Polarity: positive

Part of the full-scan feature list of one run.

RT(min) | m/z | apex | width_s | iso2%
0.94 | 348.066 | 9.3e2 | 3 | -
0.94 | 325.109 | 6.1e2 | 2 | -
0.94 | 127.037 | 2.7e2 | 3 | -
0.94 | 163.059 | 1.2e2 | 2 | -
0.94 | 1750.527 | 1.1e2 | 3 | -
0.94 | 1032.301 | 8.6e1 | 3 | -
0.94 | 136.062 | 7.7e1 | 2 | -
0.95 | 381.061 | 3.5e3 | 8 | -
0.95 | 383.074 | 9.7e2 | 5 | 5
0.95 | 1065.302 | 2.3e2 | 4 | 26
0.95 | 503.205 | 1.7e2 | 3 | -
0.95 | 1407.413 | 1.6e2 | 3 | -
0.95 | 277.112 | 1.5e2 | 4 | -
0.95 | 738.147 | 1.2e2 | 3 | -
0.95 | 484.113 | 8.9e1 | 4 | -
0.96 | 382.073 | 1.2e3 | 5 | -
0.96 | 723.188 | 6.0e2 | 4 | -
0.96 | 643.166 | 1.0e2 | 4 | -
0.96 | 725.195 | 9.5e1 | 3 | -
0.96 | 1543.348 | 8.4e1 | 4 | -
0.96 | 460.199 | 2.5e2 | 3 | -
0.97 | 118.084 | 1.9e2 | 3 | -
0.97 | 859.112 | 1.4e2 | 5 | -
0.97 | 797.124 | 1.3e2 | 5 | -
0.98 | 517.003 | 1.7e2 | 7 | -
0.99 | 277.031 | 1.7e2 | 5 | -
1.20 | 276.115 | 8.0e1 | 6 | -
1.30 | 118.084 | 1.8e2 | 3 | -
1.32 | 348.063 | 1.1e3 | 3 | -
1.35 | 185.007 | 9.2e1 | 6 | -
1.42 | 150.056 | 1.5e2 | 6 | -
1.43 | 133.032 | 8.1e1 | 6 | -
1.49 | 242.990 | 1.8e2 | 8 | -
1.50 | 169.011 | 1.7e2 | 6 | -
1.54 | 437.968 | 1.6e2 | 6 | -
1.55 | 129.017 | 1.8e2 | 8 | -
1.55 | 139.001 | 1.7e2 | 7 | -
1.56 | 393.980 | 1.9e2 | 6 | -
1.56 | 438.982 | 1.1e2 | 7 | -
1.69 | 337.090 | 8.9e1 | 8 | -
1.78 | 123.041 | 4.6e2 | 5 | -
1.78 | 165.050 | 4.2e2 | 5 | -
1.80 | 643.164 | 4.3e2 | 3 | 16
1.80 | 322.587 | 1.6e2 | 4 | -
1.80 | 514.126 | 1.2e2 | 2 | -
1.80 | 130.049 | 8.8e1 | 4 | -
1.80 | 323.084 | 8.1e1 | 4 | -
1.82 | 332.131 | 2.7e2 | 3 | -
1.87 | 147.044 | 9.4e1 | 4 | -
1.88 | 182.076 | 6.4e2 | 4 | -
1.88 | 165.050 | 4.2e2 | 4 | -
1.88 | 613.155 | 4.1e2 | 4 | -
1.88 | 307.077 | 4.0e2 | 4 | -
1.88 | 136.073 | 2.4e2 | 4 | -
1.88 | 407.998 | 1.0e2 | 4 | -
1.88 | 147.042 | 8.2e1 | 4 | -
1.89 | 484.116 | 1.3e2 | 4 | -
1.89 | 101.022 | 1.5e2 | 4 | -
1.95 | 348.068 | 2.8e2 | 4 | -
1.96 | 132.098 | 4.1e2 | 3 | -
1.98 | 269.107 | 3.1e2 | 3 | -
1.98 | 136.060 | 2.8e2 | 4 | -
2.05 | 132.096 | 5.4e2 | 2 | -
2.05 | 152.056 | 9.9e1 | 3 | -
2.16 | 229.152 | 1.3e2 | 3 | -
2.55 | 167.088 | 2.0e2 | 3 | -
2.55 | 121.083 | 1.2e2 | 4 | -
2.55 | 120.074 | 6.9e2 | 3 | -
2.64 | 384.113 | 1.3e2 | 3 | -
2.67 | 281.148 | 8.9e1 | 2 | -
2.71 | 220.114 | 3.8e2 | 2 | -
2.71 | 308.088 | 9.0e1 | 3 | -
2.71 | 220.117 | 3.3e2 | 4 | -
2.73 | 219.134 | 1.1e2 | 3 | -
2.78 | 404.146 | 9.4e1 | 3 | -
2.86 | 219.050 | 1.2e2 | 3 | -
2.92 | 158.961 | 8.0e1 | 52 | -
2.93 | 474.170 | 5.1e2 | 3 | 6
2.93 | 319.132 | 9.4e1 | 3 | -
3.06 | 501.119 | 2.4e2 | 3 | -
3.15 | 448.188 | 5.7e2 | 3 | -
3.20 | 188.064 | 6.8e2 | 3 | -
3.20 | 205.094 | 3.3e2 | 2 | -
3.20 | 189.071 | 1.5e2 | 4 | -
3.24 | 307.166 | 1.4e2 | 3 | -
3.26 | 561.238 | 2.2e2 | 3 | -
3.29 | 158.960 | 7.9e1 | 16 | -
3.35 | 231.169 | 1.3e2 | 2 | -
3.42 | 158.963 | 8.5e1 | 5 | -
3.51 | 611.154 | 8.7e1 | 3 | -
3.56 | 347.127 | 1.6e2 | 3 | -
3.57 | 438.186 | 1.9e2 | 3 | -
3.60 | 582.147 | 2.1e3 | 3 | -
3.60 | 1162.291 | 1.5e2 | 3 | -
3.60 | 613.132 | 1.0e2 | 4 | -
3.61 | 580.135 | 1.6e2 | 3 | -
3.61 | 563.130 | 1.5e2 | 3 | -
3.61 | 579.124 | 7.6e1 | 4 | -
3.62 | 603.132 | 9.1e1 | 4 | -
3.64 | 177.052 | 1.0e2 | 4 | -
3.71 | 743.206 | 8.4e1 | 3 | -
3.71 | 401.157 | 8.2e1 | 5 | -
3.77 | 408.177 | 2.0e2 | 3 | -
3.80 | 582.148 | 4.0e3 | 4 | 7
3.80 | 563.130 | 2.2e2 | 3 | -
3.80 | 1741.419 | 2.2e2 | 2 | -
3.80 | 1215.200 | 1.3e2 | 4 | -
3.80 | 1214.198 | 9.5e1 | 7 | -
3.81 | 1161.286 | 3.5e2 | 2 | -
3.81 | 580.137 | 2.5e2 | 4 | -
3.81 | 613.138 | 2.1e2 | 4 | -
3.81 | 579.128 | 1.5e2 | 4 | -
3.81 | 1183.262 | 7.8e1 | 4 | -
3.81 | 603.128 | 1.1e2 | 7 | -
3.81 | 406.164 | 7.9e1 | 12 | -
3.86 | 581.135 | 5.3e3 | 4 | -
3.88 | 547.139 | 1.8e2 | 3 | -
3.88 | 1145.288 | 1.0e2 | 3 | -
3.89 | 566.152 | 2.0e3 | 3 | 6
3.91 | 233.083 | 1.0e2 | 3 | -
3.92 | 664.068 | 1.6e2 | 4 | -
3.93 | 612.159 | 2.9e3 | 3 | -
3.93 | 449.103 | 2.5e2 | 3 | -
3.93 | 610.146 | 2.0e2 | 3 | -
3.93 | 665.074 | 1.5e2 | 3 | -
3.93 | 633.139 | 1.1e2 | 3 | -
3.94 | 609.139 | 8.1e1 | 3 | -
3.95 | 515.134 | 1.8e2 | 4 | -
3.97 | 727.202 | 1.4e2 | 3 | -
3.98 | 291.171 | 7.8e1 | 3 | -
4.00 | 595.160 | 2.2e2 | 3 | -
4.01 | 337.052 | 2.2e2 | 4 | -
4.06 | 1693.442 | 1.9e2 | 3 | -
4.06 | 587.137 | 1.4e2 | 4 | -
4.06 | 245.188 | 1.3e2 | 2 | -
4.07 | 566.150 | 4.2e3 | 3 | 6
4.07 | 547.138 | 3.8e2 | 3 | -
4.07 | 1129.294 | 2.7e2 | 3 | -
4.08 | 957.121 | 1.1e2 | 4 | -
4.08 | 340.067 | 9.8e2 | 3 | -
4.08 | 341.079 | 2.3e2 | 4 | -
4.08 | 437.983 | 1.0e2 | 6 | -
4.09 | 730.043 | 2.1e2 | 4 | -
4.09 | 437.989 | 1.2e2 | 4 | -
4.09 | 434.019 | 7.7e1 | 4 | -
4.11 | 611.154 | 1.8e2 | 5 | -
4.12 | 449.098 | 1.9e3 | 2 | -
4.12 | 450.107 | 5.2e2 | 3 | -
4.16 | 566.151 | 2.3e3 | 4 | 6
4.16 | 547.138 | 2.3e2 | 4 | -
4.16 | 587.131 | 1.3e2 | 4 | -
4.19 | 181.046 | 9.0e1 | 3 | -
4.25 | 236.177 | 4.4e2 | 4 | -
4.26 | 235.165 | 1.3e3 | 2 | -
4.28 | 648.076 | 1.6e2 | 3 | -
4.29 | 596.164 | 2.8e3 | 3 | -
4.29 | 433.110 | 2.7e2 | 4 | -
4.29 | 649.072 | 1.4e2 | 3 | -
4.29 | 1242.234 | 1.2e2 | 3 | -
4.30 | 617.139 | 1.3e2 | 5 | -
4.30 | 649.083 | 1.2e2 | 4 | -
4.33 | 481.224 | 1.0e2 | 4 | -
4.36 | 480.219 | 4.0e2 | 4 | -
4.39 | 757.191 | 3.8e3 | 3 | 13
4.39 | 179.067 | 1.4e2 | 3 | -
4.39 | 395.090 | 7.9e1 | 4 | -
4.42 | 787.197 | 6.8e3 | 3 | 12
4.42 | 626.174 | 2.8e3 | 3 | 8
4.42 | 482.233 | 6.2e2 | 3 | 7
4.42 | 463.120 | 1.6e2 | 4 | -
4.42 | 819.186 | 8.8e1 | 3 | -
4.43 | 678.081 | 1.2e2 | 3 | -
4.43 | 679.090 | 9.4e1 | 3 | -
4.45 | 535.137 | 6.5e2 | 3 | -
4.46 | 480.219 | 4.0e2 | 3 | -
4.51 | 482.234 | 4.0e2 | 3 | -
4.52 | 801.219 | 1.0e2 | 4 | -
4.53 | 683.139 | 6.0e2 | 3 | 10
4.53 | 684.139 | 2.0e2 | 5 | -
4.54 | 596.168 | 7.9e1 | 7 | -
4.56 | 433.109 | 3.8e2 | 3 | -
4.58 | 757.195 | 1.2e2 | 3 | -
4.63 | 347.165 | 1.7e2 | 4 | -
4.64 | 339.066 | 4.7e2 | 3 | -
4.65 | 669.160 | 1.5e2 | 4 | -
4.65 | 595.164 | 9.5e1 | 18 | -
4.65 | 538.229 | 9.0e1 | 3 | -
4.65 | 520.197 | 8.2e1 | 3 | -
4.66 | 757.190 | 2.2e2 | 3 | -
4.66 | 593.144 | 2.0e2 | 3 | -
4.66 | 311.126 | 1.4e2 | 3 | -
4.68 | 787.200 | 1.7e2 | 3 | -
4.68 | 147.042 | 2.4e2 | 4 | -
4.74 | 449.103 | 3.9e2 | 3 | -
4.74 | 339.070 | 2.3e2 | 4 | -
4.77 | 321.056 | 2.0e2 | 4 | -
4.82 | 207.063 | 8.4e1 | 3 | -
4.84 | 147.043 | 1.3e2 | 3 | -
4.85 | 823.194 | 1.2e2 | 5 | -
4.85 | 855.135 | 9.4e1 | 3 | -
